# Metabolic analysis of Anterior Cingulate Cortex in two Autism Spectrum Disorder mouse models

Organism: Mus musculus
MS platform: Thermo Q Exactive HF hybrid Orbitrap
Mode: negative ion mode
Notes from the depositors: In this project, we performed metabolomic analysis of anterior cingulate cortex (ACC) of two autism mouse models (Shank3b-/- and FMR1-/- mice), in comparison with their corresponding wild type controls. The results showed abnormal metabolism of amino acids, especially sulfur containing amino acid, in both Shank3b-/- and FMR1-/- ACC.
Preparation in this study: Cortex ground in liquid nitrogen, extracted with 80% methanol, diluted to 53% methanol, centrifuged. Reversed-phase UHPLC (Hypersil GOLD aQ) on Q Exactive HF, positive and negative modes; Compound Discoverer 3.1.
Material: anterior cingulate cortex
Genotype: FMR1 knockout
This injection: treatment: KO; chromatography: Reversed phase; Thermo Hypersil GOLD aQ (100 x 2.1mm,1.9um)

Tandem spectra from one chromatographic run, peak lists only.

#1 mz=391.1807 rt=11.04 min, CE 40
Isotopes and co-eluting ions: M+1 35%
mass: 80.9652 I: 100
mass: 142.9247 I: 30
mass: 291.1939 I: 30

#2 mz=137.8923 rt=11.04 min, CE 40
mass: 58.7956 I: 10
mass: 80.5740 I: 10
mass: 98.7429 I: 9
mass: 98.9370 I: 11
mass: 137.8922 I: 100

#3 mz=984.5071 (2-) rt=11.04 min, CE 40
mass: 186.4125 I: 52
mass: 222.7216 I: 57
mass: 234.7358 I: 61
mass: 553.7734 I: 61
mass: 975.5117 I: 100
mass: 1333.6450 I: 65
mass: 1443.0632 I: 60
mass: 1448.0955 I: 75

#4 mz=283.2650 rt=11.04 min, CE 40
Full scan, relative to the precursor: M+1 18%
mass: 70.8154 I: 1
mass: 283.2649 I: 100

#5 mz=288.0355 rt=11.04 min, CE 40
mass: 50.0617 I: 32
mass: 101.1357 I: 33
mass: 142.9253 I: 50
mass: 283.7373 I: 34
mass: 288.0359 I: 100

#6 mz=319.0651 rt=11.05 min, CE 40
mass: 56.0767 I: 39
mass: 69.0738 I: 34
mass: 101.1368 I: 34
mass: 116.9290 I: 55
mass: 138.9932 I: 36
mass: 142.9255 I: 100
mass: 149.1208 I: 37
mass: 202.9801 I: 45
mass: 219.9216 I: 37
mass: 301.0527 I: 39

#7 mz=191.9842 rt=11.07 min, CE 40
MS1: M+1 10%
mass: 53.2462 I: 3
mass: 59.0140 I: 100
mass: 92.3695 I: 4
mass: 98.2206 I: 4
mass: 107.9267 I: 5

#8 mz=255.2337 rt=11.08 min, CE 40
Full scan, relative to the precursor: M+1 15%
mass: 255.1471 I: 1
mass: 255.2337 I: 100
mass: 255.2993 I: 1

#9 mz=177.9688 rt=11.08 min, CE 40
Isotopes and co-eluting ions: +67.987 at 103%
mass: 52.8439 I: 4
mass: 59.0140 I: 100
mass: 64.6367 I: 6
mass: 70.7405 I: 5
mass: 84.2798 I: 5
mass: 84.6861 I: 6
mass: 114.7891 I: 5

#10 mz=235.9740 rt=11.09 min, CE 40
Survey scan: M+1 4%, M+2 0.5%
mass: 59.0140 I: 100
mass: 191.9845 I: 7
mass: 208.9506 I: 3
mass: 235.9740 I: 5

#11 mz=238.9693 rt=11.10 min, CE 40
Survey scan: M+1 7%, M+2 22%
mass: 59.0141 I: 100
mass: 116.9291 I: 27
mass: 153.0035 I: 4
mass: 194.9066 I: 17

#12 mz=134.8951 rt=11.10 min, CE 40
mass: 99.9262 I: 5
mass: 117.9193 I: 1
mass: 134.8950 I: 100
